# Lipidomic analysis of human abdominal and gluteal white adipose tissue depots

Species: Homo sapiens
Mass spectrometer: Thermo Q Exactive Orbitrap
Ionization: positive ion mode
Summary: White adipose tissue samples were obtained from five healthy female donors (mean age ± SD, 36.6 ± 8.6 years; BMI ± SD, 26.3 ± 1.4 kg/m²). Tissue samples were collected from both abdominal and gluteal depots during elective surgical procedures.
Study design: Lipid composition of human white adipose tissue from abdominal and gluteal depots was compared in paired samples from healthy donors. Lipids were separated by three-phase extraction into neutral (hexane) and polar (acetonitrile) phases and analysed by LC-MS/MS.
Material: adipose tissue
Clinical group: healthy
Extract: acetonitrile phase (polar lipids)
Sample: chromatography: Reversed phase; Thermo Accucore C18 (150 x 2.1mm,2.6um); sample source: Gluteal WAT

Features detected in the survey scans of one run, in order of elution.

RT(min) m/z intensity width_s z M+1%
13.18 424.8980 8.5e4 321 - -
13.18 280.2357 7.2e4 113 - -
13.18 505.3912 6.6e4 19 - -
13.18 628.4990 6.5e4 49 - -
13.22 831.6965 2.3e5 16 1 56
13.22 272.9450 1.2e5 569 - -
13.26 825.6886 1.7e5 24 1 64
13.26 376.2702 6.5e4 40 - -
13.31 945.7154 1.2e5 11 - -
13.31 683.6028 7.1e4 19 - -
13.31 306.8524 7.1e4 49 - -
13.36 840.6482 1.2e5 16 - -
13.36 850.6706 6.9e4 16 - -
13.36 709.8269 6.4e4 19 - -
13.36 358.1512 6.2e4 16 - -
13.40 986.7231 5.5e5 11 1 64
13.40 846.6236 4.6e5 16 1 57
13.40 300.8959 2.4e5 486 - -
13.40 868.6051 1.2e5 11 - -
13.40 385.8737 6.5e4 30 - -
13.45 756.5921 2.3e5 19 - -
13.45 822.6362 9.1e4 14 - -
13.45 289.2744 7.2e4 16 - -
13.45 408.9201 6.2e4 14 - -
13.49 802.6330 3.8e5 25 1 55
13.49 596.6104 2.0e5 11 - -
13.49 818.1901 1.7e5 16 1 70
13.49 436.8717 1.4e5 436 - -
13.49 426.8426 8.5e4 331 - -
13.49 452.2348 8.0e4 70 - -
13.49 284.9107 6.0e4 30 - -
13.54 643.5287 5.7e5 14 1 44
13.54 603.5231 4.0e5 11 1 39
13.54 756.6358 1.3e5 38 - -
13.54 704.5532 6.5e4 11 - -
13.54 431.9185 6.3e4 19 - -
13.54 283.2270 6.1e4 25 - -
13.58 339.2897 1.7e5 815 - -
13.58 698.5935 1.6e5 146 1 46
13.58 762.6556 1.5e5 19 - -
13.63 1130.7561 3.1e5 11 1 69
13.63 662.5730 1.9e5 11 - -
13.63 667.5289 1.9e5 11 - -
13.63 902.8184 9.5e4 41 - -
13.67 780.5914 5.4e5 13 1 50
13.67 795.6379 4.8e5 19 1 42
13.67 962.7225 2.9e5 11 1 60
13.67 368.8834 1.7e5 521 - -
13.67 805.6804 1.6e5 16 1 58
13.67 577.5197 1.2e5 22 - -
13.67 816.5704 8.9e4 318 - -
13.67 683.6031 7.4e4 19 - -
13.67 400.1822 7.2e4 116 - -
13.72 821.6524 5.1e5 24 1 51
13.72 774.5408 3.8e5 14 1 47
13.72 824.6551 1.4e5 32 - -
13.72 290.8671 1.0e5 478 - -
13.72 494.8308 6.8e4 41 - -
13.72 317.8860 6.7e4 46 - -
13.72 363.2287 6.7e4 35 - -
13.72 550.4181 6.2e4 32 - -
13.76 591.4975 3.0e5 16 1 43
13.76 299.0623 1.2e5 11 - -
13.76 655.5722 1.1e5 105 - -
13.76 414.1838 7.7e4 328 - -
13.81 385.2105 1.4e5 337 - -
13.81 659.5232 1.3e5 49 - -
13.81 659.4840 7.9e4 32 - -
13.81 614.8201 6.7e4 63 - -
13.85 628.5526 5.3e5 68 1 42
13.85 633.5083 3.7e5 19 1 41
13.85 719.8550 7.1e4 73 - -
13.90 996.3116 4.9e5 11 1 91
13.90 774.6335 2.7e5 19 1 71
13.90 358.8545 9.4e4 412 - -
13.90 459.3031 6.7e4 30 - -
13.94 903.6559 3.0e5 16 1 54
13.94 837.6743 2.6e5 19 - -
13.94 748.6221 2.2e5 27 1 58
13.94 757.5953 1.4e5 27 - -
13.94 971.6454 1.1e5 13 - -
13.94 752.6407 7.4e4 22 - -
13.99 813.6078 9.7e4 13 - -
13.99 825.7738 7.2e4 41 - -
13.99 518.4070 6.2e4 24 - -
13.99 714.4713 6.1e4 22 - -
14.04 646.6150 2.7e5 13 - -
14.04 968.7030 2.5e5 11 1 53
14.04 668.5972 2.5e5 8 - -
14.04 257.1000 5.8e4 27 - -
14.04 360.1512 5.6e4 19 - -
14.08 970.7287 5.3e5 11 1 61
14.08 726.6252 1.2e5 213 1 48
14.08 709.8267 6.5e4 19 - -
14.08 838.8399 6.2e4 24 - -
14.08 369.2642 5.7e4 24 - -
14.12 920.7131 2.9e5 11 1 69
14.12 797.6273 2.7e5 27 - -
14.12 792.6728 2.0e5 22 1 57
14.17 816.6487 5.2e5 30 1 51
14.17 359.2055 6.7e4 32 - -
14.17 480.8419 6.4e4 35 - -
14.22 654.5688 2.5e5 321 - -
14.22 766.6564 2.2e5 24 1 51
14.22 257.1370 7.5e4 242 - -
14.22 317.8860 6.9e4 16 - -
14.22 358.1512 6.5e4 30 - -
14.26 1122.7895 1.7e5 11 - -
14.26 483.9823 6.5e4 33 - -
14.31 791.6339 1.2e5 22 - -
14.31 849.6821 1.0e5 11 - -
14.31 838.6325 6.9e4 16 - -
14.35 740.6411 1.7e5 27 1 56
14.35 774.6043 1.7e5 19 1 69
14.35 971.6443 9.1e4 13 - -
14.35 294.2409 8.1e4 16 - -
14.35 577.5195 8.1e4 13 - -
14.35 505.3916 7.3e4 86 - -
14.35 261.0929 6.7e4 84 - -
14.35 475.3108 6.6e4 22 - -
14.40 945.6265 3.0e5 22 1 62
14.40 680.5831 2.3e5 16 - -
14.40 894.6303 2.3e5 19 1 40
14.40 867.6097 2.3e5 16 1 45
14.40 685.5383 2.1e5 13 - -
14.40 825.6251 2.0e5 11 - -
14.40 1013.6136 1.7e5 16 1 61
14.40 810.1532 1.4e5 11 - -
14.40 594.5832 1.3e5 11 - -
14.40 865.6898 1.2e5 19 - -
14.40 839.6779 1.1e5 21 - -
14.40 681.4208 1.0e5 13 - -
14.40 813.7652 9.6e4 13 - -
14.40 935.5997 9.0e4 13 - -
14.40 687.2039 7.1e4 57 - -
14.40 363.2284 6.4e4 19 - -
14.44 620.5993 4.3e5 11 - -
14.44 298.2462 8.5e4 456 - -
14.44 446.3486 8.1e4 330 - -
14.44 593.9452 7.5e4 76 - -
14.44 682.3651 6.3e4 40 - -
14.49 642.5824 3.3e5 11 - -
14.49 891.7058 9.7e4 46 - -
14.49 665.4619 6.8e4 127 - -
14.49 360.1511 6.2e4 75 - -
14.58 356.2893 6.4e4 35 - -
14.62 784.6680 4.7e5 13 - -
14.62 782.5846 3.4e5 8 - -
14.62 806.6498 3.3e5 13 - -
14.62 787.5423 2.5e5 11 - -
14.62 765.5580 2.1e5 11 - -
14.62 659.4837 7.3e4 65 - -
14.66 401.2183 6.7e4 16 - -
14.66 374.0638 5.5e4 16 - -
14.71 964.7397 2.0e5 11 - -
14.71 372.0667 6.8e4 175 - -
14.71 283.2270 6.3e4 43 - -
14.75 363.2531 6.5e4 27 - -
14.80 497.4255 5.6e4 24 - -
14.84 1070.3305 3.9e5 11 1 99
14.89 1136.8061 3.8e5 11 1 68
14.89 1158.7875 1.8e5 11 1 67
14.89 886.7510 7.9e4 16 - -
14.89 325.2378 6.2e4 32 - -
14.89 263.1647 5.4e4 24 - -
14.89 550.4184 5.1e4 19 - -
14.93 317.8862 6.8e4 67 - -
14.93 615.4878 6.7e4 40 - -
15.02 791.6920 1.0e5 13 - -
15.02 483.6479 8.9e4 191 - -
15.02 912.7691 8.6e4 32 - -
15.02 459.3031 6.8e4 175 - -
15.02 854.7013 6.5e4 13 - -
15.02 261.0929 6.3e4 38 - -
15.07 638.6574 4.9e5 13 1 39
15.07 758.6076 1.5e5 24 1 51
15.07 631.5552 9.7e4 11 - -
15.07 504.8610 9.4e4 414 - -
15.07 833.7120 9.2e4 19 - -
15.07 432.2814 8.4e4 355 - -
15.07 834.7180 8.2e4 24 - -
15.07 572.8487 6.9e4 67 - -
15.11 917.7227 8.2e4 30 - -
15.11 326.2331 7.3e4 250 - -
15.11 475.3110 6.2e4 24 - -
15.11 374.0639 5.9e4 21 - -
15.16 891.6555 1.6e5 24 1 69
15.25 619.5288 2.1e5 13 - -
15.25 614.5735 1.1e5 32 - -
15.25 325.2013 5.6e4 32 - -
15.29 974.7529 2.2e5 13 - -
15.29 798.6835 1.3e5 11 - -
15.29 682.8075 6.6e4 65 - -
15.29 371.3277 6.3e4 13 - -
15.29 538.5406 6.2e4 22 - -
15.29 274.2747 5.6e4 41 - -
15.29 328.0122 5.5e4 38 - -
15.38 773.5482 6.0e4 46 - -
15.42 708.6153 1.6e5 27 - -
15.42 713.5712 1.4e5 19 - -
15.42 385.8737 5.6e4 64 - -
15.47 281.2118 5.9e4 54 - -
15.51 537.5729 1.8e5 14 - -
15.51 494.8310 6.5e4 65 - -
15.51 495.8351 6.3e4 16 - -
15.51 504.3911 5.9e4 11 - -
15.51 561.1110 5.8e4 49 - -
15.51 302.2332 5.3e4 24 - -
15.56 682.5998 3.9e5 25 1 46
15.56 687.5552 2.1e5 16 1 45
15.56 317.1156 8.6e4 832 - -
15.56 328.2572 6.5e4 70 - -
15.61 862.7514 1.5e5 59 1 69
15.61 867.7071 1.4e5 41 1 70
15.61 879.7471 1.1e5 54 - -
15.61 701.4112 5.5e4 25 - -
15.65 914.7834 2.5e5 40 - -
15.65 919.7382 2.5e5 40 1 56
15.65 768.6729 5.8e4 11 - -
15.70 1144.3502 2.8e5 11 1 111
15.70 267.1590 5.4e4 51 - -
15.74 656.5839 3.9e5 27 1 41
15.74 787.5399 3.4e5 11 1 44
15.74 782.5852 3.2e5 11 1 51
15.74 888.7670 2.7e5 51 1 59
15.74 661.5393 2.1e5 16 - -
15.74 853.7293 8.2e4 35 - -
15.74 371.3276 7.3e4 140 - -
15.74 712.6095 5.5e4 16 - -
15.79 648.6308 2.9e5 11 - -
15.79 893.7227 2.6e5 43 1 63
15.79 905.6705 2.5e5 24 1 58
15.79 670.6137 2.5e5 11 - -
15.79 622.6146 2.1e5 13 - -
15.79 644.5968 2.0e5 11 - -
15.79 973.6584 1.2e5 22 - -
15.79 841.6919 8.9e4 27 - -
15.79 916.7932 7.6e4 32 - -
15.79 505.3916 7.1e4 41 - -
15.79 522.3859 6.9e4 16 - -
15.79 904.7609 6.8e4 54 - -
15.79 283.2272 6.4e4 35 - -
15.79 325.2012 6.3e4 48 - -
15.79 269.1754 6.2e4 100 - -
15.79 687.2033 5.9e4 46 - -
15.83 261.0929 5.6e4 40 - -
15.83 295.2128 5.6e4 27 - -
15.88 812.7004 2.0e5 11 - -
15.88 908.7918 8.1e4 27 - -
15.92 915.7864 1.6e5 40 - -
15.92 280.2357 7.7e4 108 - -
15.92 255.1960 6.9e4 46 - -
15.97 371.1020 7.9e4 35 - -
15.97 271.1901 5.9e4 105 - -
15.97 293.1735 5.6e4 11 - -
16.01 356.2893 6.3e4 81 - -
16.06 296.2309 6.9e4 153 - -
16.06 659.4838 5.5e4 22 - -
16.19 453.3988 6.8e4 38 - -
16.19 251.1647 6.7e4 24 - -
16.19 837.7366 5.6e4 32 - -
16.19 453.1668 5.5e4 16 - -
16.19 302.2332 5.3e4 19 - -
16.24 345.2643 6.6e4 49 - -
16.24 761.2222 5.7e4 16 - -
16.24 263.1648 5.6e4 35 - -
16.24 383.3165 5.0e4 35 - -
16.28 483.9825 7.4e4 124 - -
16.28 319.2252 6.5e4 54 - -
16.33 642.5330 6.6e4 46 - -
16.33 504.3909 6.4e4 32 - -
16.33 427.2461 6.2e4 22 - -
16.33 592.5424 5.8e4 24 - -
16.33 494.8311 5.8e4 46 - -
16.33 665.4617 5.2e4 22 - -
16.37 527.4056 7.1e4 16 - -
16.37 408.9198 7.0e4 183 - -
16.37 497.4254 6.3e4 96 - -
16.37 385.8739 5.4e4 27 - -
16.37 773.5475 5.2e4 38 - -
16.42 572.8485 7.1e4 59 - -
16.42 340.9318 6.2e4 132 - -
16.42 267.2324 5.8e4 21 - -
16.50 684.6146 1.6e5 62 - -
16.50 689.5705 9.1e4 35 - -
16.50 281.2117 5.6e4 46 - -
16.55 921.7537 4.3e5 32 1 59
16.55 916.7985 3.9e5 38 1 58
16.55 881.7612 1.3e5 32 1 66
16.55 741.6030 1.2e5 29 - -
16.55 344.8664 6.4e4 46 - -
16.55 712.6098 5.7e4 19 - -
16.59 710.6307 2.0e5 35 1 50
16.59 715.5862 1.6e5 16 - -
16.59 736.6467 1.4e5 24 1 60
16.59 287.2224 6.5e4 32 - -
16.64 895.7379 5.4e5 32 1 56
16.64 647.5599 1.4e5 13 - -
16.64 874.7508 6.5e4 30 - -
16.64 317.8862 5.7e4 27 - -
16.64 457.2746 5.4e4 24 - -
16.68 890.7824 5.3e5 40 1 63
16.68 855.7445 1.5e5 21 1 53
16.68 945.7539 8.1e4 27 - -
16.68 879.7063 7.6e4 29 - -
16.68 295.2127 5.7e4 24 - -
16.73 685.6184 6.8e4 30 - -
16.73 522.3859 5.2e4 19 - -
16.77 869.7222 1.3e5 43 1 53
16.82 359.2056 7.1e4 145 - -
16.82 356.3894 5.7e4 29 - -
16.86 557.4462 6.0e4 35 - -
16.95 565.6036 2.1e5 13 - -
16.95 940.7986 6.3e4 27 - -
16.95 356.2891 5.9e4 32 - -
16.95 267.1589 5.6e4 30 - -
17.00 900.7669 1.1e5 48 1 65
17.00 932.7403 6.8e4 19 - -
17.04 737.5744 2.3e5 13 - -
17.04 732.6176 1.9e5 11 - -
17.04 650.6455 1.5e5 11 - -
17.04 672.6273 1.5e5 13 - -
17.04 926.7819 1.3e5 35 1 67
17.04 905.7212 1.0e5 38 - -
17.04 344.8662 7.2e4 35 - -
17.09 1083.3296 2.3e5 13 1 97
17.09 1082.3294 2.1e5 11 - -
17.09 724.6451 7.9e4 11 - -
17.09 919.7386 6.5e4 32 - -
17.09 561.1106 6.2e4 72 - -
17.09 360.1509 6.0e4 89 - -
17.09 665.4615 5.8e4 67 - -
17.09 505.3913 5.7e4 51 - -
17.13 425.1354 1.5e5 913 - -
17.13 931.7369 1.2e5 40 - -
17.13 257.0999 6.6e4 156 - -
17.13 712.6100 6.4e4 45 - -
17.13 483.9821 6.3e4 13 - -
17.13 396.9074 5.4e4 32 - -
17.18 906.7760 8.6e4 301 - -
17.18 659.4834 5.8e4 64 - -
17.18 541.4511 5.7e4 21 - -
17.22 614.5734 6.7e4 45 - -
17.22 507.8604 6.5e4 72 - -
17.31 583.3790 6.8e4 19 - -
17.31 558.4374 5.7e4 27 - -
17.35 439.3158 6.9e4 37 - -
17.35 908.7908 6.4e4 48 - -
17.35 592.5424 5.4e4 37 - -
17.44 261.0928 5.7e4 27 - -
17.49 283.2269 6.4e4 131 - -
17.49 415.1065 4.9e4 27 - -
17.53 795.6487 1.9e5 38 1 48
17.57 764.6774 2.6e5 35 1 49
17.57 790.6931 2.5e5 38 1 54
17.57 769.6332 2.4e5 35 - -
17.57 743.6174 1.6e5 35 1 62
17.57 717.6015 1.3e5 27 1 42
17.57 575.1264 5.1e4 19 - -
17.62 907.7377 3.4e5 38 1 62
17.62 738.6620 2.1e5 32 1 51
17.62 712.6461 2.0e5 27 1 47
17.62 821.6644 1.5e5 32 1 62
17.62 818.7199 7.0e4 13 - -
17.66 902.7824 3.6e5 38 1 62
17.66 853.7297 1.2e5 40 - -
17.66 958.7566 6.8e4 27 - -
17.66 796.7397 6.6e4 134 - -
17.66 894.7407 6.2e4 27 - -
17.66 267.1586 6.0e4 72 - -
17.71 876.7658 1.7e5 24 1 68
17.71 281.2117 5.6e4 19 - -
17.75 928.7977 4.3e5 38 1 58
17.75 933.7527 3.8e5 35 1 71
17.75 881.7216 2.6e5 22 1 44
17.75 842.7263 1.4e5 30 1 81
17.75 770.6371 1.0e5 27 - -
17.75 923.7702 9.1e4 35 - -
17.80 365.1062 3.1e5 886 - -
17.80 879.7468 1.3e5 43 1 78
17.80 847.6800 1.3e5 22 - -
17.80 557.4457 5.8e4 40 - -
17.80 369.2640 5.7e4 78 - -
17.85 957.7535 8.6e4 54 - -
17.85 325.2377 7.8e4 94 - -
17.85 255.1960 7.0e4 112 - -
17.85 909.7476 6.7e4 22 - -
17.85 744.5901 6.0e4 30 - -
17.89 1157.3486 3.7e5 14 1 95
17.89 357.1477 3.4e5 976 - -
17.89 1156.3477 2.9e5 14 - -
17.89 868.7400 1.4e5 16 - -
17.89 873.6949 1.3e5 14 - -
17.89 952.7976 9.7e4 56 - -
17.89 514.8767 8.7e4 732 - -
17.89 459.3028 6.6e4 43 - -
17.89 271.1898 6.2e4 94 - -
17.89 833.2424 5.6e4 32 - -
17.93 413.2561 8.4e4 22 - -
17.93 544.4238 6.1e4 24 - -
